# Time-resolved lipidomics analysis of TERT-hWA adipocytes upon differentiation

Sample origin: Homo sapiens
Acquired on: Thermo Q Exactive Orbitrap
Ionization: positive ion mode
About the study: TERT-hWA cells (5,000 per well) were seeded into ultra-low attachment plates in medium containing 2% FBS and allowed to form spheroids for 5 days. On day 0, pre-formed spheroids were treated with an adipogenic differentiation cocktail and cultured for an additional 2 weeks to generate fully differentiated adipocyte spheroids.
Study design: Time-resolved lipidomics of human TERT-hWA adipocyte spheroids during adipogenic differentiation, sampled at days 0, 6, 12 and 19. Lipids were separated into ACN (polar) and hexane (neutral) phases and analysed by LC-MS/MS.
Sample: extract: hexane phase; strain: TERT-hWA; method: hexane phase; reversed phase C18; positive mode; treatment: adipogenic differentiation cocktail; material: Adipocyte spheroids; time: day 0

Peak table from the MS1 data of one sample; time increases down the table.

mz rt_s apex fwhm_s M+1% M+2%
618.7771 2002 9.7e3 52 - -
398.8132 2002 9.1e3 30 - -
420.9015 2002 7.9e3 27 - -
472.7958 2005 1.4e4 47 - -
622.7390 2005 1.3e4 79 - -
442.8838 2005 9.3e3 25 - -
568.7149 2005 8.7e3 41 - -
354.8434 2005 8.7e3 30 - -
704.6496 2010 1.3e4 63 - -
386.2546 2010 1.0e4 30 - -
404.8081 2013 1.2e4 41 - -
482.8004 2013 9.8e3 74 - -
526.7673 2013 9.5e3 77 - -
274.2385 2013 8.7e3 35 - -
282.1710 2016 1.1e4 30 - -
497.8325 2016 8.4e3 25 - -
338.9247 2018 1.6e4 82 - -
566.7713 2018 1.5e4 93 - -
660.6849 2018 1.1e4 60 - -
388.2346 2018 1.0e4 47 - -
316.9294 2018 9.0e3 66 - -
372.2392 2018 8.9e3 33 - -
328.1514 2018 8.4e3 44 - -
334.9158 2021 1.5e4 63 - -
496.7696 2021 1.4e4 90 - -
498.7835 2021 1.4e4 87 - -
634.7578 2021 1.1e4 82 - -
624.7335 2021 1.1e4 57 - -
324.2029 2021 8.3e3 22 - -
398.8022 2024 3.2e4 74 - -
540.7350 2024 2.9e4 82 - -
376.8216 2024 1.3e4 55 - -
416.9078 2024 1.3e4 87 - -
638.7030 2024 1.3e4 74 - -
315.9088 2024 1.2e4 82 - -
296.8747 2024 1.1e4 27 - -
254.1760 2024 8.0e3 36 - -
446.7661 2026 1.2e4 68 - -
702.7450 2026 1.1e4 46 - -
366.2498 2026 1.1e4 63 - -
518.7522 2029 2.1e4 68 - -
397.8766 2029 1.4e4 82 - -
279.0331 2029 1.3e4 93 - -
315.2732 2029 1.0e4 90 - -
354.9371 2029 9.1e3 52 - -
439.8301 2032 1.6e4 87 - -
337.8909 2032 9.4e3 38 - -
255.9449 2032 8.6e3 19 - -
338.2183 2032 8.4e3 36 - -
360.9064 2035 1.4e4 71 - -
556.7082 2035 1.1e4 71 - -
428.7785 2035 1.0e4 68 - -
368.2655 2035 9.9e3 55 - -
399.9280 2035 9.3e3 30 - -
433.8203 2038 1.1e4 74 - -
342.2284 2038 1.0e4 38 - -
409.8494 2038 9.3e3 46 - -
374.2185 2038 9.1e3 36 - -
341.8622 2040 1.0e4 57 - -
304.3006 2040 9.6e3 22 - -
378.2135 2043 1.2e4 85 - -
726.6316 2043 1.2e4 71 - -
636.7038 2043 1.1e4 49 - -
486.7577 2043 1.1e4 22 - -
373.9002 2043 1.0e4 14 - -
582.7435 2043 1.0e4 55 - -
260.0020 2043 1.0e4 49 - -
504.7466 2043 9.4e3 76 - -
352.2490 2043 8.9e3 19 - -
302.2697 2043 8.4e3 27 - -
307.2475 2046 1.1e4 69 - -
526.7288 2046 1.1e4 79 - -
428.7973 2046 1.0e4 43 - -
329.3252 2046 9.1e3 52 - -
329.8889 2048 1.4e4 71 - -
362.2546 2048 1.1e4 79 - -
345.8611 2048 1.0e4 30 - -
356.8496 2048 1.0e4 63 - -
364.8622 2048 9.5e3 41 - -
330.1709 2051 9.3e3 25 - -
570.7701 2054 1.0e4 19 - -
698.7337 2054 9.7e3 38 - -
578.6906 2057 1.0e4 66 - -
282.1708 2057 1.0e4 25 - -
388.3430 2059 1.0e4 52 - -
422.7695 2062 1.0e4 24 - -
459.8183 2062 9.7e3 27 - -
385.8129 2065 1.3e4 76 - -
325.8970 2065 1.2e4 44 - -
514.7558 2065 1.1e4 57 - -
350.8228 2065 1.0e4 30 - -
516.6990 2065 9.9e3 14 - -
306.2796 2065 9.0e3 17 - -
372.2388 2068 1.0e4 24 - -
304.3005 2068 1.0e4 27 - -
476.3078 2068 1.0e4 35 - -
302.8996 2068 8.6e3 13 - -
636.7627 2070 1.2e4 19 - -
271.1701 2070 1.2e4 38 - -
334.1872 2073 1.1e4 98 - -
399.2513 2073 9.3e3 24 - -
438.3802 2073 7.7e3 27 - -
453.8012 2076 1.1e4 76 - -
374.2180 2076 1.0e4 22 - -
330.1708 2076 9.9e3 16 - -
452.8452 2076 9.0e3 38 - -
352.2488 2078 8.8e3 19 - -
402.2497 2086 1.3e4 44 - -
